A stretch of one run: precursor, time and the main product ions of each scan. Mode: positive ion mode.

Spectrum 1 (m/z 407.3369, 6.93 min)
325.268 100
133.087 47
240.168 45
90.996 41
239.147 40
270.978 37
325.140 36
405.356 32
194.131 29
326.285 29
309.175 27
373.759 26
405.240 26
293.295 25
274.892 22
318.898 16
134.089 11
106.994 4
193.843 4
257.772 4
352.405 4

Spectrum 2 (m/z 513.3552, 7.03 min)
513.355 100
243.146 32
511.336 31
133.082 27
93.069 25
155.102 23
163.112 21
125.062 20
265.165 19
413.255 19
221.115 19
321.192 19
506.848 19
89.059 18
177.111 18
127.111 18
165.091 18
486.830 18
364.770 18
331.958 17
497.320 17
495.376 17

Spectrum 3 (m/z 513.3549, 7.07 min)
513.355 100
397.279 48
149.071 35
406.233 30
475.345 30
398.279 29
493.215 29
124.083 27
327.205 27
422.308 26
491.107 26
489.491 24
101.094 23
451.338 23
493.334 23
292.934 23
466.356 22
136.116 22
277.161 22
293.210 22
403.122 22
510.278 22

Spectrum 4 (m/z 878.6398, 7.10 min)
878.635 100
676.640 75
876.524 70
443.270 65
232.125 62
143.110 60
595.705 60
167.071 58
221.134 57
778.484 55
256.210 54
479.093 54
839.544 52
846.505 52
467.335 51
557.874 51
95.051 50
513.349 49
454.275 48
859.539 48
478.284 46
564.330 46

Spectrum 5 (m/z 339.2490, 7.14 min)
337.109 100
339.254 85
193.127 30
298.177 30
224.976 28
280.275 27
219.032 24
111.115 24
294.130 24
173.128 23
155.017 22
227.065 22
315.139 21
323.265 21
297.172 20
105.070 20
99.080 16
161.123 14
315.171 6

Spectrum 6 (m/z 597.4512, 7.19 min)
255.234 100
133.084 70
89.059 66
333.234 65
111.077 62
295.229 58
139.056 57
207.785 52
469.288 52
193.088 51
140.066 50
217.103 50
177.110 49
222.143 49
256.238 49
500.895 49
563.013 48
377.275 43
161.128 43
562.381 43
359.979 42
479.271 42

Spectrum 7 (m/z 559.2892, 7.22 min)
559.289 100
439.340 11
557.352 9
101.094 6
117.092 6
522.429 6
392.292 6
413.280 6
543.502 6
131.084 5
265.249 5
185.131 5
151.112 5
557.306 5
251.179 5
368.283 5
539.828 5
384.383 5
141.072 5
257.230 5
277.215 4
407.276 4

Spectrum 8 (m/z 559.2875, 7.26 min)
559.288 100
479.402 39
220.935 26
423.338 26
201.120 24
109.065 23
99.080 22
195.099 22
149.078 21
377.210 21
211.203 20
429.261 20
505.361 20
260.126 20
362.753 20
440.336 19
133.110 18
305.068 18
346.193 18
118.088 18
177.108 17
329.229 17

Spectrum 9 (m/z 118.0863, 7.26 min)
118.085 100
104.476 11

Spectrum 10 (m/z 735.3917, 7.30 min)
735.389 100
635.461 11
378.265 10
501.852 9
278.895 9
615.445 9
133.090 9
684.444 8
679.590 8
665.383 7
348.033 7
350.753 7
159.043 7
134.089 7
243.126 7
575.201 7
527.411 7
161.118 7
672.782 7
534.952 6
380.274 6
201.069 6

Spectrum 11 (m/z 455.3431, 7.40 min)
133.090 100
446.836 69
221.136 65
89.065 59
175.116 58
453.297 58
447.336 56
212.094 53
155.099 52
98.104 52
201.131 52
176.114 48
254.146 48
283.177 48
340.208 48
173.096 48
192.139 47
352.244 47
341.206 45
267.227 44
297.237 44
438.317 44

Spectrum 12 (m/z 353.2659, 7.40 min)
351.343 100
90.052 74
329.197 65
335.240 56
353.270 53
332.305 51
90.981 50
231.157 44
351.189 44
235.045 42
332.160 40
331.296 35
173.044 34
195.112 33
351.252 32
169.055 31
335.309 31
337.212 31
183.099 30
217.038 27
309.129 27
175.142 26

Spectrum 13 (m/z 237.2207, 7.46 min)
219.211 100
159.060 79
159.143 71
124.121 69
121.104 65
153.127 61
176.864 58
226.942 56
163.141 53
113.142 51
220.213 39
113.055 33
123.034 26

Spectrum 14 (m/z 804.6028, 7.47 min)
804.595 100
787.570 80
311.192 75
133.084 73
329.202 72
214.262 65
342.732 56
267.192 49
141.093 49
126.100 48
241.211 48
312.185 48
99.117 47
326.174 47
293.178 44
547.397 43
183.118 41
560.144 41
801.508 40
118.088 40
353.267 40
605.316 40

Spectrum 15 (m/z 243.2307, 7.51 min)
174.010 100
83.055 91
103.075 85
122.087 70
135.120 70
212.175 62
187.167 33
95.982 9
153.980 9

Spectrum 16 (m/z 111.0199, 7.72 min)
98.010 100
99.014 97
97.011 92
100.010 78

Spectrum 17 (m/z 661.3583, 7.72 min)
661.353 100
124.085 24
475.362 24
175.126 24
321.298 23
401.802 23
177.110 22
315.223 21
397.229 21
458.337 21
363.064 20
98.071 20
295.198 20
657.556 20
117.090 19
224.100 18
467.339 18
607.529 18
276.933 17
659.408 17
405.296 16
393.229 16

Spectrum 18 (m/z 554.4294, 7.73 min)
554.426 100
151.148 36
497.861 36
239.122 34
536.393 34
133.088 33
89.063 31
135.974 30
484.132 29
537.489 29
221.131 29
117.967 28
506.866 28
175.129 26
303.185 26
516.660 26
183.078 26
453.024 26
468.117 26
537.436 25
551.348 25
177.110 24

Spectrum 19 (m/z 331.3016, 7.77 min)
149.060 100
313.222 45
99.066 40
105.038 40
299.246 35
329.193 33
331.302 33
201.123 32
117.086 31
300.264 31
314.300 31
150.061 30
227.194 29
77.006 28
246.882 24
212.036 23
80.946 21
147.078 19
313.274 18
301.261 17
297.872 14
295.222 13

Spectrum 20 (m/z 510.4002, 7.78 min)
507.251 100
184.894 85
493.430 85
150.095 74
101.100 71
301.274 68
502.829 67
285.292 66
123.080 64
265.175 63
400.715 63
473.376 59
283.179 58
83.086 57
121.119 56
149.056 56
275.051 54
333.194 54
421.340 54
211.097 53
209.154 52
495.385 52

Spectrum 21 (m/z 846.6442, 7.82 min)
846.641 100
846.651 74
95.049 37
125.095 34
143.822 34
170.195 34
380.282 34
843.567 33
193.069 32
799.995 31
248.931 31
413.296 30
433.348 30
844.569 30
201.128 29
565.681 29
157.869 28
661.062 28
173.153 28
403.234 27
115.111 27
663.436 27

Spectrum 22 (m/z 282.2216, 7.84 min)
282.219 100
127.109 33
241.266 33
199.171 33
237.146 27
172.958 23
223.220 19
194.197 15
225.973 5
100.970 3

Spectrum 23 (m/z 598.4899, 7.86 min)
598.482 100
301.207 38
581.453 31
102.066 30
177.108 29
213.167 29
343.321 28
331.983 27
289.150 26
94.978 25
173.099 25
205.086 25
133.087 24
137.129 24
535.353 23
313.205 23
109.065 21
140.066 21
287.283 21
341.067 21
371.219 21
211.238 21

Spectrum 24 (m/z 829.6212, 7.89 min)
173.153 100
115.110 80
117.093 44
115.083 36
791.573 26
792.508 26
183.119 26
310.288 26
217.118 24
416.252 24
375.198 24
301.208 23
353.309 23
415.291 23
249.776 22
302.221 22
467.362 22
189.147 22
253.203 22
331.216 22
222.129 22
405.341 22

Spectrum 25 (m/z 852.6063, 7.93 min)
852.608 100
849.670 12
846.176 9
263.804 8
569.584 8
206.969 7
243.237 7
263.197 7
847.865 7
850.766 7
273.158 7
351.048 7
850.543 6
115.109 6
679.451 6
848.786 6
227.131 6
221.176 6
848.661 6
505.257 6
808.989 6
195.179 5

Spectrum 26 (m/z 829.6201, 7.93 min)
173.154 100
231.193 63
215.130 61
115.111 53
297.285 48
192.169 47
138.080 45
179.119 45
227.143 45
473.233 45
101.094 43
345.206 43
829.629 42
129.091 40
296.107 39
717.442 37
553.418 37
251.201 36
281.134 36
591.163 36
175.124 35
290.246 35

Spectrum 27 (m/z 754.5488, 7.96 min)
173.151 100
233.174 78
752.533 61
415.814 60
752.070 57
115.113 51
269.720 50
463.365 49
118.099 47
153.088 47
243.169 45
322.205 45
283.258 44
754.542 44
163.115 43
236.141 43
297.268 43
751.477 43
289.241 43
175.133 42
299.239 42
165.071 40

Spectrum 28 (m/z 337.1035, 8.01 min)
337.106 100
271.240 50
105.068 44
143.105 44
162.907 42
268.096 38
165.160 37
89.057 37
335.142 37
223.072 30
149.129 30
179.140 30
266.844 25
202.863 23
332.755 21
334.949 21
161.138 17
132.996 10
309.805 4

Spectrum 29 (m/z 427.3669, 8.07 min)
427.369 100
123.115 73
110.100 64
153.098 63
83.083 51
89.055 50
98.103 50
179.180 47
163.151 46
187.149 46
296.696 44
334.320 44
177.111 43
154.106 36
164.153 36
367.328 36
177.185 36
297.255 36
217.182 35
229.200 35
312.105 35
384.374 35

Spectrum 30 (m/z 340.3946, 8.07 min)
340.393 100
111.077 12
338.371 10
169.040 9
338.762 8
194.101 8
254.946 8
168.999 7
279.075 7
135.116 7
197.153 7
296.289 7
245.042 6
317.749 6
155.139 5
283.275 2
173.209 1
314.233 1

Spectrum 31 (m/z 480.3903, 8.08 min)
480.392 100
435.364 79
131.075 34
137.059 31
221.140 31
111.046 28
175.154 27
123.078 26
97.031 26
229.977 26
239.159 26
413.818 25
213.158 25
392.332 25
134.103 24
151.097 24
364.315 24
436.369 23
465.382 23
141.157 22
435.412 22
132.087 22

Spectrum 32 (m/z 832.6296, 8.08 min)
832.633 100
183.128 35
225.255 29
133.091 28
815.607 27
389.200 26
831.116 26
407.340 26
507.404 25
177.113 24
90.068 23
140.066 23
622.402 23
716.995 23
270.729 22
271.112 22
531.355 22
563.019 22
693.504 22
296.265 21
340.293 21
262.250 21

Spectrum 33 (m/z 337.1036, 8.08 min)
337.108 100
319.278 53
189.002 40
295.222 32
197.153 30
335.299 17
263.233 9
257.169 6
290.009 6

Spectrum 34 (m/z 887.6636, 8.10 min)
117.090 100
173.152 91
115.115 72
116.117 63
883.589 50
175.138 46
334.211 46
127.075 44
771.461 42
193.143 42
407.284 42
177.150 39
164.910 39
231.195 39
672.427 39
419.331 38
481.332 37
121.099 37
795.952 37
138.904 36
159.136 35
171.117 34

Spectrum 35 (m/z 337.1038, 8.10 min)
337.101 100
173.088 34
169.131 27
335.193 20
255.088 19
321.185 19
268.067 18
325.198 18
195.154 3

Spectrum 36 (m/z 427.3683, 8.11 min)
277.165 100
133.097 87
418.831 86
187.151 83
85.027 74
270.160 71
381.329 71
408.432 71
97.064 70
101.058 64
238.140 64
358.906 64
425.300 64
103.967 63
355.213 62
187.075 61
316.185 61
404.221 59
271.233 57
300.164 57
125.977 51
231.166 50

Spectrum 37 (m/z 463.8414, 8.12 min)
115.111 100
173.152 89
231.193 53
185.136 49
369.264 48
211.111 46
365.291 44
214.155 42
141.162 42
232.201 41
76.074 39
135.099 39
173.117 38
101.093 38
273.260 38
251.181 37
463.835 37
413.304 37
195.126 36
370.266 36
133.084 35
174.152 35

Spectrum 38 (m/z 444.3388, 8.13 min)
175.133 100
117.089 91
175.016 78
442.328 56
177.023 50
442.230 46
442.713 43
99.078 41
374.208 39
99.113 36
265.255 36
173.156 35
383.354 35
233.174 34
414.201 34
409.787 33
229.058 32
269.958 32
115.108 29
306.883 28
367.269 28
424.357 28

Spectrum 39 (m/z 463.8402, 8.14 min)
117.091 100
173.153 95
251.179 84
115.111 79
214.151 78
81.031 77
185.138 60
265.187 58
78.996 48
447.298 48
264.185 47
301.217 47
191.129 46
371.237 44
186.131 44
174.155 43
181.079 41
309.233 40
315.735 39
231.203 39
234.174 38
134.116 37

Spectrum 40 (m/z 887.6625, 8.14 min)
173.153 100
115.111 90
233.177 46
184.890 39
249.209 39
289.232 38
231.194 37
619.078 37
174.162 35
191.170 35
657.458 30
155.101 30
250.212 29
887.651 29
469.365 28
169.118 28
885.619 28
853.464 27
869.621 27
247.194 26
164.915 26
231.160 26

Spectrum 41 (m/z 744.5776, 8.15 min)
744.574 100
177.113 62
115.117 61
331.219 35
133.088 33
234.174 30
350.277 30
298.743 29
357.787 29
386.806 29
358.039 28
184.892 27
339.332 27
469.731 27
89.059 27
585.405 26
173.155 26
233.162 26
728.546 26
461.201 25
473.319 25
494.283 25

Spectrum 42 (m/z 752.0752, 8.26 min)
752.065 100
173.153 81
356.781 69
115.115 62
270.219 61
175.142 59
337.107 59
231.198 56
141.129 55
184.885 54
232.162 54
296.857 50
243.176 50
272.187 49
282.128 49
749.381 48
320.868 45
341.111 45
743.537 45
269.730 43
433.146 43
616.149 43

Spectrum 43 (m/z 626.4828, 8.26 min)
626.485 100
213.123 31
226.954 29
462.693 27
623.350 26
579.764 26
244.874 25
550.882 25
581.469 24
124.052 24
559.110 23
624.343 23
117.101 22
301.206 22
409.840 22
133.088 22
509.390 21
624.457 21
257.252 21
355.236 20
409.912 20
184.887 20

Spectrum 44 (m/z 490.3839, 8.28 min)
115.111 100
173.153 63
307.246 54
272.197 51
117.093 48
251.181 44
115.077 43
481.878 42
482.361 42
214.152 41
102.098 39
185.136 39
232.192 39
231.198 39
241.199 38
367.273 38
375.198 37
226.948 36
157.124 35
159.118 34
175.136 32
189.164 32

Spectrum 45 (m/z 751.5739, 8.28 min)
751.569 100
117.090 85
173.156 81
747.527 78
174.156 57
745.105 56
231.188 55
749.533 50
244.169 48
330.244 48
235.189 46
115.112 45
463.354 45
226.165 44
309.109 44
425.341 44
517.312 44
433.125 43
184.887 42
97.066 41
282.252 41
566.614 41

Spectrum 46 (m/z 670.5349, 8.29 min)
255.228 100
131.073 90
342.762 70
89.061 69
99.044 69
469.013 67
133.084 65
668.773 62
655.927 61
629.380 60
280.991 59
331.215 58
667.961 57
293.197 56
115.062 55
597.216 55
653.470 55
229.212 54
654.522 54
336.002 53
441.359 52
525.205 52

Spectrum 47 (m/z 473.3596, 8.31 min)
175.141 100
117.092 86
153.130 53
471.360 53
155.112 50
153.004 50
186.138 48
177.145 47
193.154 46
120.990 44
115.110 43
115.081 40
268.100 40
425.304 40
171.010 40
116.118 38
165.130 37
268.214 36
471.323 36
195.146 35
238.164 35
241.214 35

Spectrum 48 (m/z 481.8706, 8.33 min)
115.112 100
173.152 63
117.091 41
233.174 30
185.133 25
366.287 24
175.131 23
261.202 19
231.195 19
174.141 15
310.225 13
214.151 13
291.215 13
176.129 12
243.172 12
463.403 12
249.201 11
123.113 11
197.114 11
328.749 11
349.265 11
350.259 11

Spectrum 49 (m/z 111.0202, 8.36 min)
108.518 100
99.513 48
109.511 44
100.010 34

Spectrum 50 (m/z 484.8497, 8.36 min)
173.150 100
117.092 52
115.110 42
185.138 28
116.087 23
463.365 22
81.029 21
349.242 21
370.311 21
223.131 20
307.263 20
247.188 19
116.111 18
301.709 17
358.732 17
388.274 17
390.384 17
231.221 16
407.312 16
176.143 16
233.205 16
242.862 16

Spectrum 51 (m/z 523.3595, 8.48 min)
115.110 100
242.800 58
243.185 54
523.366 52
99.086 51
81.037 45
371.251 42
352.972 42
214.158 40
330.233 40
117.088 37
215.142 37
272.198 36
272.699 36
107.085 34
173.157 34
226.215 34
231.187 34
272.131 34
463.352 34
487.335 34
488.318 34

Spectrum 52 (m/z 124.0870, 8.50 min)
124.089 100
100.215 41
107.068 24

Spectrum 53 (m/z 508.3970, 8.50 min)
233.180 100
115.112 94
173.153 69
157.128 65
125.096 44
134.124 38
270.719 32
175.129 31
426.810 31
87.045 29
328.263 29
116.117 27
240.739 27
395.816 27
405.325 27
101.096 26
159.138 26
232.180 26
231.190 26
269.730 26
506.383 26
117.091 25

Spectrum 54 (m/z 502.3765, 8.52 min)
115.112 100
129.091 38
175.131 38
500.326 35
207.095 34
229.140 34
279.147 34
135.111 33
231.163 32
465.360 32
173.158 32
499.345 31
279.207 30
150.985 30
285.813 30
117.094 29
385.350 27
313.282 27
500.360 27
349.273 26
481.384 26
233.175 26

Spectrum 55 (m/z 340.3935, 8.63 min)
340.394 100
226.218 16
322.320 15
338.392 15
124.092 15
133.067 14
132.987 13
140.068 12
230.795 12
252.232 12
304.308 12
307.151 12
82.941 11
263.036 11
333.887 11
338.290 10
200.987 9
338.341 9
183.888 8
159.121 6

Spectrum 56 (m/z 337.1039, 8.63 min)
337.109 100
240.236 26
140.073 21
320.287 20
181.160 20
296.193 20
219.214 19
321.317 18
268.848 17
269.259 17
319.281 17
268.262 16
151.146 16
237.293 16
315.149 14
151.091 13
261.009 13
237.226 13
318.823 12
152.098 11
303.268 9
241.239 7

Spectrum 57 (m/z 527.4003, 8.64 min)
524.362 100
524.860 99
525.355 58
233.184 53
133.084 49
184.888 47
328.836 33
177.106 31
314.236 31
226.957 31
453.342 31
519.303 31
441.263 28
516.832 28
525.427 27
162.993 26
235.194 26
162.909 26
221.134 26
190.901 25
353.805 24
509.393 24

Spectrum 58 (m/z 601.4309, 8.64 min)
157.118 100
599.427 65
293.707 64
290.720 63
320.245 62
589.945 62
523.679 58
311.255 56
417.737 55
404.808 54
169.188 53
439.719 52
255.924 51
472.895 51
544.308 51
364.793 50
216.927 48
224.163 48
322.218 48
488.770 48
354.228 45
593.916 45

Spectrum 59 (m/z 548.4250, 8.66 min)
115.112 100
173.156 81
270.729 65
540.937 54
269.720 47
301.098 45
301.716 44
174.157 42
101.101 40
541.402 39
539.919 38
327.757 37
336.906 37
546.486 37
299.242 36
407.328 36
487.317 36
532.413 36
171.101 35
266.289 35
394.255 34
95.982 34

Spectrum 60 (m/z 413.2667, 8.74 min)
413.270 100
411.310 28
151.158 24
119.084 21
369.241 21
301.140 20
214.172 19
118.075 18
173.133 18
344.276 17
411.096 17
301.254 16
395.357 16
411.464 16
381.298 16
184.887 15
239.236 15
193.199 14
396.421 13
185.131 12
326.091 12
228.181 12

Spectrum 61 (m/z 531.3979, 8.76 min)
117.091 100
115.112 90
175.139 83
233.177 78
176.133 77
99.087 62
81.073 61
108.083 60
127.111 60
159.136 60
132.991 59
205.154 59
529.760 56
298.190 55
369.302 55
116.113 54
226.956 53
377.102 52
115.076 50
497.385 50
203.166 49
331.169 47

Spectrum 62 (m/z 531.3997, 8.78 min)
175.132 100
115.114 66
173.155 51
474.435 46
512.345 44
206.144 42
299.084 42
430.794 39
255.241 38
115.074 37
226.944 37
204.159 36
119.081 35
362.840 34
426.752 34
403.238 33
176.915 32
349.266 32
511.271 32
82.943 32
174.154 32
235.286 32

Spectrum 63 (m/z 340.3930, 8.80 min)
340.396 100
321.324 17
228.875 16
171.140 16
296.877 15
222.215 13
230.952 13
135.002 12
190.898 12
312.888 12
338.337 11
254.051 11
272.013 11
338.279 10
168.893 10
309.095 9
303.307 8
189.120 5
103.036 3
163.072 3

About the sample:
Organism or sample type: Homo sapiens
Mass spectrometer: maXis
This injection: material: skin swab, Face; treatment: personal products resumed; time: week 9; clinical group: healthy; method: C18 positive ESI, maXis Q-TOF
Study: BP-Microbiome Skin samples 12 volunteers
